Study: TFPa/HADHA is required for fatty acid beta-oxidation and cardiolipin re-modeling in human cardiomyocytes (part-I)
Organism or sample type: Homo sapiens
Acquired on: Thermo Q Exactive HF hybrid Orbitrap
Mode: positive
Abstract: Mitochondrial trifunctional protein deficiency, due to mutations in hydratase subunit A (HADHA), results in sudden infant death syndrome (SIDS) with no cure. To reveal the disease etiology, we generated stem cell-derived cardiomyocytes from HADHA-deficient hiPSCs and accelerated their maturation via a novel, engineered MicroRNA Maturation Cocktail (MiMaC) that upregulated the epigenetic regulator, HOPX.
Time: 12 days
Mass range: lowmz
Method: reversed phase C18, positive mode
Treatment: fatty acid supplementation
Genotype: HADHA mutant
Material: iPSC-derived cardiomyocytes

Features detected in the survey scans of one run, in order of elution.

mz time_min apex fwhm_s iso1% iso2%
387.279 2.26 7.8e5 3 29 -
350.326 2.26 5.9e5 3 20 -
256.263 2.26 4.9e5 3 18 -
129.102 2.26 4.4e5 11 7 -
164.930 2.27 2.3e5 21 - -
302.144 2.27 6.3e5 44 - -
403.282 2.27 3.0e5 3 33 -
312.362 2.27 2.7e5 3 - -
216.923 2.30 2.5e5 21 - -
454.389 2.32 2.4e6 3 27 4
424.263 2.33 1.1e6 3 30 -
452.295 2.33 4.2e5 4 38 -
508.376 2.35 4.3e5 4 26 -
269.226 2.36 1.7e6 3 21 -
286.229 2.36 1.2e6 3 19 -
430.389 2.38 2.7e5 3 26 -
353.266 2.41 6.5e5 3 20 -
163.133 2.43 3.0e6 31 - -
510.392 2.43 4.2e5 3 33 -
510.293 2.43 3.2e5 2 19 -
488.311 2.44 5.0e5 3 27 -
466.329 2.45 2.2e6 4 27 4
214.080 2.45 9.6e5 4 - -
141.000 2.45 2.2e6 14 - -
282.279 2.45 6.7e5 3 27 -
160.023 2.45 2.7e5 13 - -
972.480 2.46 1.7e6 3 111 -
163.580 2.46 1.0e6 3 - -
986.495 2.46 7.3e5 2 111 -
163.584 2.46 6.7e5 3 - -
974.956 2.46 5.3e5 2 130 -
977.436 2.46 5.0e5 2 120 -
654.833 2.46 4.7e5 3 - -
988.973 2.46 4.0e5 2 112 -
159.323 2.46 3.8e5 3 - -
163.831 2.46 3.6e5 3 - -
668.346 2.46 3.4e5 3 57 -
159.327 2.46 2.3e5 3 - -
163.835 2.46 2.3e5 3 - -
681.343 2.47 1.9e6 4 - -
710.394 2.47 1.3e6 3 37 10
700.314 2.47 1.0e6 3 38 -
697.362 2.47 8.9e5 3 35 -
354.337 2.47 5.0e5 2 - -
752.439 2.47 4.6e5 3 65 -
170.587 2.47 4.6e5 4 - -
696.382 2.47 3.8e5 4 - -
1044.589 2.47 3.5e5 2 49 -
675.260 2.47 3.5e5 4 24 -
170.592 2.47 3.0e5 4 - -
696.350 2.47 2.3e5 5 - -
174.128 2.47 2.2e5 3 - -
678.333 2.47 2.2e5 2 - -
430.275 2.48 3.9e5 4 32 -
717.245 2.48 3.5e5 4 43 -
538.387 2.52 5.5e5 4 31 -
683.543 2.53 6.2e5 3 37 12
331.284 2.54 6.1e5 3 24 -
348.311 2.54 3.7e5 3 25 -
369.240 2.55 3.3e5 4 - -
415.236 2.55 2.3e5 4 - -
452.394 2.55 2.2e5 6 15 -
429.297 2.58 8.9e5 3 30 -
379.282 2.59 7.7e5 4 - -
131.163 2.60 6.6e5 2 - -
135.084 2.62 2.5e5 11 - -
356.352 2.63 2.5e5 3 23 -
419.277 2.66 4.9e5 3 24 -
414.321 2.66 2.2e5 3 - -
496.421 2.66 2.1e5 3 - -
174.128 2.70 2.8e5 4 - -
347.248 2.71 3.0e5 4 28 -
379.282 2.72 1.4e6 3 - -
520.368 2.72 5.5e5 3 36 -
308.295 2.72 3.8e5 3 23 -
256.227 2.74 9.1e5 3 11 -
254.211 2.74 3.7e5 3 - -
124.087 2.76 3.7e5 16 - -
700.374 2.76 3.4e5 3 40 -
728.405 2.76 2.8e5 3 - -
770.451 2.76 2.8e5 3 - -
424.282 2.78 1.5e6 3 23 -
445.374 2.78 8.5e5 4 27 -
266.172 2.78 6.5e5 3 10 -
466.267 2.78 4.2e5 3 - -
181.159 2.78 3.5e5 3 - -
406.293 2.78 3.1e5 3 - -
229.180 2.78 2.8e5 3 - -
196.159 2.78 2.1e5 24 - -
487.447 2.79 3.2e6 3 29 6
209.154 2.79 2.6e6 3 14 -
211.169 2.79 2.5e6 3 15 -
193.159 2.79 2.5e6 3 11 -
191.143 2.79 1.5e6 3 13 -
173.132 2.79 1.5e6 3 12 -
771.645 2.79 1.5e6 2 43 14
175.148 2.79 1.5e6 3 14 -
459.415 2.79 1.4e6 3 31 -
793.628 2.79 1.3e6 3 49 14
286.238 2.79 9.4e5 3 21 -
368.316 2.79 8.2e5 3 22 -
163.148 2.79 7.0e5 3 16 -
271.227 2.79 6.1e5 3 12 -
209.177 2.79 5.8e5 3 12 -
445.399 2.79 5.5e5 3 37 -
221.175 2.79 5.2e5 3 - -
444.380 2.79 4.4e5 3 - -
170.154 2.79 3.2e5 3 - -
192.151 2.79 2.9e5 3 - -
362.303 2.79 2.9e5 3 - -
229.193 2.79 2.7e5 3 - -
236.162 2.79 2.5e5 4 - -
214.180 2.79 2.1e5 4 - -
210.185 2.79 5.2e5 3 13 -
417.368 2.79 3.7e5 3 - -
273.254 2.80 2.2e5 4 - -
135.084 2.81 2.7e5 11 - -
554.176 2.82 1.2e6 3 49 31
371.101 2.82 4.4e5 3 24 21
384.383 2.83 3.6e5 3 - -
379.282 2.84 2.5e5 4 - -
367.282 2.85 2.0e6 3 20 2
381.298 2.87 3.0e5 5 - -
371.240 2.87 2.8e5 6 - -
387.279 2.88 3.3e5 2 32 -
187.057 2.88 3.3e5 143 11 -
256.227 2.88 1.2e6 2 18 -
272.222 2.88 4.4e5 3 - -
254.211 2.88 3.5e5 3 21 -
367.267 2.90 2.9e5 18 - -
317.115 2.90 2.2e5 8 - -
518.369 2.91 1.4e6 2 27 -
546.400 2.91 5.4e5 2 34 -
523.324 2.91 4.5e5 2 36 -
144.175 2.91 2.9e5 33 - -
141.000 2.93 2.5e6 24 7 -
199.188 2.93 1.8e6 248 - -
209.178 2.93 5.0e5 3 - -
334.309 2.93 4.1e5 3 31 -
124.087 2.93 3.6e5 24 - -
686.460 2.93 2.8e5 2 - -
192.151 2.93 2.4e5 2 - -
487.447 2.94 2.9e6 3 33 7
208.170 2.94 2.2e6 3 11 -
209.154 2.94 1.6e6 3 14 -
793.628 2.94 1.4e6 2 62 -
424.282 2.94 1.1e6 3 23 -
191.143 2.94 9.6e5 3 11 -
173.132 2.94 7.9e5 3 17 -
163.148 2.94 6.4e5 3 16 -
445.399 2.94 6.2e5 3 32 -
286.238 2.94 6.2e5 2 - -
245.175 2.94 5.6e5 2 - -
368.315 2.94 5.2e5 3 29 -
227.164 2.94 4.2e5 2 - -
340.321 2.94 3.9e5 3 - -
236.162 2.94 3.3e5 3 - -
466.267 2.94 3.1e5 3 - -
417.368 2.94 2.7e5 2 - -
229.193 2.94 2.5e5 3 - -
170.154 2.94 2.3e5 2 - -
227.212 2.94 2.3e6 3 16 -
211.169 2.94 2.2e6 3 14 -
193.159 2.94 2.1e6 3 14 13
771.646 2.94 1.8e6 2 53 -
459.416 2.94 1.4e6 3 30 3
221.175 2.94 1.3e6 3 - -
175.148 2.94 1.2e6 3 14 -
181.159 2.94 9.7e5 3 - -
328.321 2.94 3.8e5 3 - -
294.168 2.94 3.4e5 2 - -
222.183 2.94 3.1e5 2 - -
310.310 2.94 3.0e5 3 - -
210.185 2.94 2.9e5 3 - -
229.180 2.94 2.5e5 2 - -
138.091 2.94 2.2e5 2 - -
266.173 2.95 1.3e6 3 17 -
445.374 2.95 1.0e6 2 33 -
362.303 2.95 8.1e5 3 23 -
444.380 2.95 6.0e5 2 - -
271.227 2.95 4.6e5 3 - -
220.167 2.95 4.4e5 3 - -
198.177 2.95 2.9e5 57 20 -
287.222 2.95 2.4e5 2 - -
214.180 2.95 2.2e5 3 - -
552.402 2.96 6.6e5 2 22 -
371.240 2.96 4.4e5 3 - -
497.240 2.96 2.8e5 3 - -
429.252 2.96 2.6e5 3 - -
763.516 2.96 2.1e5 2 - -
345.300 2.97 2.3e6 3 19 -
362.326 2.97 1.9e6 3 22 -
711.575 2.97 1.3e6 3 41 11
327.289 2.97 5.7e5 2 27 -
129.102 2.97 5.4e5 45 - -
435.269 2.97 4.6e5 2 - -
383.256 2.97 4.4e5 3 - -
135.084 3.00 3.1e5 3 - -
456.405 3.00 5.1e5 3 34 -
337.271 3.00 2.9e5 2 - -
